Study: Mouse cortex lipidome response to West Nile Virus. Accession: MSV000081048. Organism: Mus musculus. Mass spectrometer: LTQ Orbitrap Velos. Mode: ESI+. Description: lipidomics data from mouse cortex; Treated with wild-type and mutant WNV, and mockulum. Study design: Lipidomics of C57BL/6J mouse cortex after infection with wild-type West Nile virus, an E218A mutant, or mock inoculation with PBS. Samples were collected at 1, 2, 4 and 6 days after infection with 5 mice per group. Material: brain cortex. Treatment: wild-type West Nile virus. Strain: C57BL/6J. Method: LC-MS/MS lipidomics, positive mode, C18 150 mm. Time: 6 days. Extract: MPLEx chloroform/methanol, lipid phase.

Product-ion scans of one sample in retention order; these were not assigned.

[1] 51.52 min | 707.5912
ABUNDANT (> 33 %): 149.8385, 184.0843, 230.0057, 250.7437, 255.2914, 429.9747, 492.0224, 554.1994, 650.3718, 674.4473, 684.5729, 689.4418, 704.7891.

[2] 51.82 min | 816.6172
ABUNDANT (> 33 %): 675.6006, 718.4565, 775.5028. LESS ABUNDANT (8–33 %): 256.8934, 330.7586, 535.4611, 673.8309, 674.5476, 686.7449, 708.4602, 710.1699, 726.6053, 731.7515, 750.5332, 758.5261, 800.0209. LOW ABUNDANCE (≤ 8 %): 245.9125, 291.8651, 344.1755, 415.1160, 440.4310, 448.9694, 473.5443, 520.3797, 538.4764, 602.1831, 609.4656, 767.0619, 797.7290, 810.9253.

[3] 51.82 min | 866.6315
ABUNDANT (> 33 %): 683.3801, 807.4995. LESS ABUNDANT (8–33 %): 184.0833, 283.9307, 361.2107, 374.3236, 379.0300, 454.4380, 479.4674, 557.8960, 741.1545, 757.2904, 815.6494, 848.5352. LOW ABUNDANCE (≤ 8 %): 241.9421, 285.0005, 323.8340, 349.8672, 390.4559, 412.9901, 502.7150, 505.9500, 533.2909, 546.5783, 583.3962, 584.2301, 613.5299, 636.1993, 642.7545, 716.5859, 779.7039, 842.9891, 853.4518.

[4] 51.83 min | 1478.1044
ABUNDANT (> 33 %): 720.5684, 758.5888. LESS ABUNDANT (8–33 %): 734.6407, 772.5875. LOW ABUNDANCE (≤ 8 %): 903.6575, 941.6791, 1419.1730.

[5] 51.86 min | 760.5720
ABUNDANT (> 33 %): 184.0252. LESS ABUNDANT (8–33 %): 185.0202, 185.9999.

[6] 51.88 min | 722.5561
ABUNDANT (> 33 %): 183.9735, 185.0711, 598.5240. LESS ABUNDANT (8–33 %): 138.9972, 271.1877, 399.6919, 483.5251, 487.8788, 576.4742, 597.6213, 621.3684, 665.4045, 692.2955. LOW ABUNDANCE (≤ 8 %): 318.9794, 331.8317, 379.2206, 447.9323, 528.3641, 534.9799, 583.7057, 633.2474, 691.2863, 698.2823, 713.4274.

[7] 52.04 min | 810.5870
ABUNDANT (> 33 %): 183.9669. LESS ABUNDANT (8–33 %): 185.0057, 185.9827.

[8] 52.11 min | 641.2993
ABUNDANT (> 33 %): 355.2602. LESS ABUNDANT (8–33 %): 267.2441, 279.2716, 367.8770, 503.4035, 555.1908, 624.5302. LOW ABUNDANCE (≤ 8 %): 159.1356, 179.9543, 185.1469, 275.1489, 339.9676, 373.9928, 495.0170, 499.8230, 504.7529, 527.7963.

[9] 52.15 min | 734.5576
ABUNDANT (> 33 %): 184.0201. LESS ABUNDANT (8–33 %): 185.2366, 186.0135. LOW ABUNDANCE (≤ 8 %): 278.0229, 384.4243, 412.2451, 476.2902, 477.3521, 482.6537, 496.3679, 520.4203, 527.6007, 564.0376, 569.5985, 597.1392, 621.6469, 634.5226, 635.4607, 656.6362, 658.5804, 678.3601, 704.6489, 708.6898, 716.5449.

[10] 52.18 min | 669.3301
ABUNDANT (> 33 %): 651.6177, 660.1257. LESS ABUNDANT (8–33 %): 171.1253, 184.1001, 259.2216, 273.1324, 273.9477, 283.2725, 295.3054, 310.3098, 328.1237, 341.2883, 349.1057, 369.4489, 370.9410, 405.0769, 436.1843, 452.4187, 480.3917, 484.4200, 496.6039, 498.5269, 525.3885, 540.4807, 549.8696, 567.5798, 592.6759, 624.7409, 626.4684. LOW ABUNDANCE (≤ 8 %): 156.1097, 157.1181, 239.0622, 314.2976, 538.0237, 552.5569, 656.1132.

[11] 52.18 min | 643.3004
ABUNDANT (> 33 %): 267.2299, 626.3401. LESS ABUNDANT (8–33 %): 269.2679, 342.1097, 625.1228. LOW ABUNDANCE (≤ 8 %): 137.1262, 189.0754, 268.2135, 292.3584, 340.0265, 341.0033, 425.8579, 524.8218.

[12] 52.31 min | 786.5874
ABUNDANT (> 33 %): 184.0086. LESS ABUNDANT (8–33 %): 185.0134, 186.0064. LOW ABUNDANCE (≤ 8 %): 645.5791, 743.5034.

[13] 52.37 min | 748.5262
ABUNDANT (> 33 %): 184.0209, 388.2473, 624.4941. LESS ABUNDANT (8–33 %): 184.9700, 361.3192, 623.5090, 730.5475. LOW ABUNDANCE (≤ 8 %): 186.1234, 465.2700, 607.6117, 625.3984, 650.6776, 688.5330.

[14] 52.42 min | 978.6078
ABUNDANT (> 33 %): 315.1000, 370.3650, 386.1037, 551.2467, 642.2697, 651.7650, 656.2737, 692.2031, 702.6196, 714.1759, 860.6943, 867.7650. LESS ABUNDANT (8–33 %): 294.7875, 325.1175, 350.8919, 366.2822, 390.1287, 392.2211, 399.0604, 404.1996, 492.4909, 543.0286, 577.4165, 590.6056, 594.4783, 596.8739, 749.1001, 750.9260, 777.5370, 802.9384, 822.5897, 824.3558, 840.7900, 842.2714, 872.5253, 960.0200.

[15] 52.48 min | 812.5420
ABUNDANT (> 33 %): 164.0078, 672.5031. LESS ABUNDANT (8–33 %): 120.9658, 184.0728, 650.5211, 715.4580, 770.4794. LOW ABUNDANCE (≤ 8 %): 145.9971, 146.9814, 185.0764, 186.0770, 441.2366, 487.2202, 488.2234, 630.4919, 671.4955, 690.5131, 754.4834.

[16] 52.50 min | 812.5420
ABUNDANT (> 33 %): 672.5140, 770.4926. LESS ABUNDANT (8–33 %): 628.5376, 715.5585, 754.4779. LOW ABUNDANCE (≤ 8 %): 671.6030, 673.4683, 690.5988, 753.4535, 769.5059.

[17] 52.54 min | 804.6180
ABUNDANT (> 33 %): 146.9811, 184.0726, 621.4824. LESS ABUNDANT (8–33 %): 198.0882, 313.2739, 599.4987, 745.4855. LOW ABUNDANCE (≤ 8 %): 154.9834, 185.0779, 195.8958, 221.0667, 250.1311, 266.7055, 360.0190, 366.7050, 490.3949, 648.4835, 671.4332, 671.4979, 732.1263.

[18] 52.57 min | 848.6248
ABUNDANT (> 33 %): 184.1247, 504.9721, 514.5146, 553.4000, 570.4159, 576.3583, 582.9750, 642.6086, 644.5212, 665.3197, 707.6661, 789.5317, 805.6964. LESS ABUNDANT (8–33 %): 246.1671, 328.7578, 488.5272, 496.3159, 521.4409, 533.0102, 544.6646, 566.0693, 593.2197, 625.4470, 629.4415, 668.5901, 671.0176, 712.8622, 725.0961, 726.7789, 779.7562, 834.4302. LOW ABUNDANCE (≤ 8 %): 276.0457, 662.1219.

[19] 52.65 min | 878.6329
ABUNDANT (> 33 %): 281.1664, 375.2609, 457.3614, 511.9070, 560.0215, 760.2311, 818.1852, 821.1588, 860.8146, 869.1182. LESS ABUNDANT (8–33 %): 230.0070, 343.2037, 393.8400, 405.8731, 430.4939, 441.9968, 500.6028, 568.3777, 606.0148, 612.8094, 625.5756, 658.0635, 801.4862, 838.5581, 866.9100.

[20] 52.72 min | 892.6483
ABUNDANT (> 33 %): 709.3893, 833.4893. LESS ABUNDANT (8–33 %): 564.1500, 626.3986, 707.3063, 758.2412, 874.6295. LOW ABUNDANCE (≤ 8 %): 189.9329, 223.0131, 265.2116, 361.9830, 375.8821, 386.3652, 403.8725, 433.9026, 479.3795, 499.0573, 502.2602, 508.3835, 527.5874, 536.0857, 539.7098, 547.7634, 576.1841, 580.3041, 593.7373, 623.3765, 639.6685, 675.4901, 710.6094, 711.7285, 720.3987, 762.7043, 837.5627, 841.1532.

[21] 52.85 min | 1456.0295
ABUNDANT (> 33 %): 575.5184, 599.5181, 716.5073, 740.4978. LOW ABUNDANCE (≤ 8 %): 313.2309, 715.4287, 741.4625.

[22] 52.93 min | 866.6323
ABUNDANT (> 33 %): 237.2667, 478.3951, 610.6024, 652.6434, 735.6416, 750.7032, 790.9088, 831.6290, 848.8689, 857.6171. LESS ABUNDANT (8–33 %): 162.0167, 355.7823, 474.8866, 550.7877, 560.2721, 609.5336, 628.6329, 636.3445, 638.4593, 643.4760, 648.3568, 683.6436, 698.5271, 704.7726, 713.5282, 725.5208, 766.9579, 768.7036, 772.6520, 800.7935, 806.5250, 807.7974, 808.8589. LOW ABUNDANCE (≤ 8 %): 222.0869, 502.7567, 584.3364.

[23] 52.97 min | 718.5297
ABUNDANT (> 33 %): 184.0363, 577.5723. LESS ABUNDANT (8–33 %): 575.5842, 576.5646.

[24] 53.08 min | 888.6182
ABUNDANT (> 33 %): 282.9480, 606.5704, 628.5757, 806.6862. LESS ABUNDANT (8–33 %): 262.0795, 284.0037, 488.4333, 546.5801, 564.5237, 605.6252, 629.3846, 651.6223, 703.6263, 705.4214, 734.8228, 790.5170, 807.4781, 829.4570, 845.5256, 870.6237, 888.6265. LOW ABUNDANCE (≤ 8 %): 263.0851, 400.4432, 588.8187, 604.4482, 607.5215, 608.4535, 624.3005, 648.2913, 667.3765, 674.4696, 702.5682, 747.6517, 828.6434, 830.1658, 852.7231.

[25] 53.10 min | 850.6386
ABUNDANT (> 33 %): 606.7750, 625.3628, 650.5423, 651.6818, 652.6420, 665.5910, 790.2963, 791.5134. LESS ABUNDANT (8–33 %): 184.0164, 204.2556, 293.1454, 383.2524, 414.0670, 463.0976, 530.5161, 537.1644, 590.6976, 622.7186, 644.9844, 693.0353, 709.6207, 732.3044, 776.9565, 820.0511, 830.6597, 832.5529. LOW ABUNDANCE (≤ 8 %): 401.4639, 510.2088, 600.0081, 643.6571, 675.4047.

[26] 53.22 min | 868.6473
ABUNDANT (> 33 %): 727.1670, 809.6233. LESS ABUNDANT (8–33 %): 383.4169, 461.2618, 486.6639, 577.7012, 604.7693, 605.7401, 621.0206, 627.5251, 661.7712, 802.4740, 832.3695. LOW ABUNDANCE (≤ 8 %): 197.1819, 232.0338, 242.9739, 243.9544, 262.1393, 436.2878, 492.5806, 495.4415, 505.3871, 586.2841, 633.4196, 643.7767, 668.6884, 680.3783, 683.7742, 690.5010, 697.5930, 745.2159, 755.3058, 760.3727, 768.5958, 780.6035, 829.2661.

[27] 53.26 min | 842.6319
ABUNDANT (> 33 %): 657.5570. LESS ABUNDANT (8–33 %): 656.5327, 701.7002, 783.4648, 784.6600. LOW ABUNDANCE (≤ 8 %): 185.0772, 242.2025, 511.5224, 558.5930, 603.6160, 651.6208, 660.6177, 681.5691, 703.5214, 724.5261, 744.6011, 755.5929, 763.6689, 777.8958, 799.8508, 816.1749, 824.5350.

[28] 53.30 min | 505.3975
ABUNDANT (> 33 %): 210.9521, 267.3007, 276.7047, 351.0174, 370.2402, 449.2315. LESS ABUNDANT (8–33 %): 199.0836.

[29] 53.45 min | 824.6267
ABUNDANT (> 33 %): 184.1023, 603.6008, 639.5123, 644.7006, 662.6221, 679.3527, 713.4204, 726.4800. LESS ABUNDANT (8–33 %): 185.9576, 189.7772, 221.7929, 230.7423, 242.0838, 246.2893, 262.2631, 311.3534, 380.3558, 483.8018, 487.3533, 487.9606, 520.1855, 523.4305, 581.7176, 596.5261, 627.5039, 628.9752, 654.8920, 687.6655, 697.5686, 701.6340, 751.6930, 805.8922, 807.6393. LOW ABUNDANCE (≤ 8 %): 562.2836, 652.9707, 714.6754.

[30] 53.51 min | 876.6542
ABUNDANT (> 33 %): 623.7244, 735.5995, 817.4872. LESS ABUNDANT (8–33 %): 193.1970, 361.2008, 382.0021, 490.4415, 632.9835, 634.6803, 647.3828, 694.6799, 732.5339, 742.0581, 753.6034, 778.6693, 789.4329, 816.7335, 833.7228, 844.4490, 858.5017. LOW ABUNDANCE (≤ 8 %): 237.2768, 342.2912, 481.8724, 590.2988, 611.8788, 629.6837, 652.7211, 729.9208.
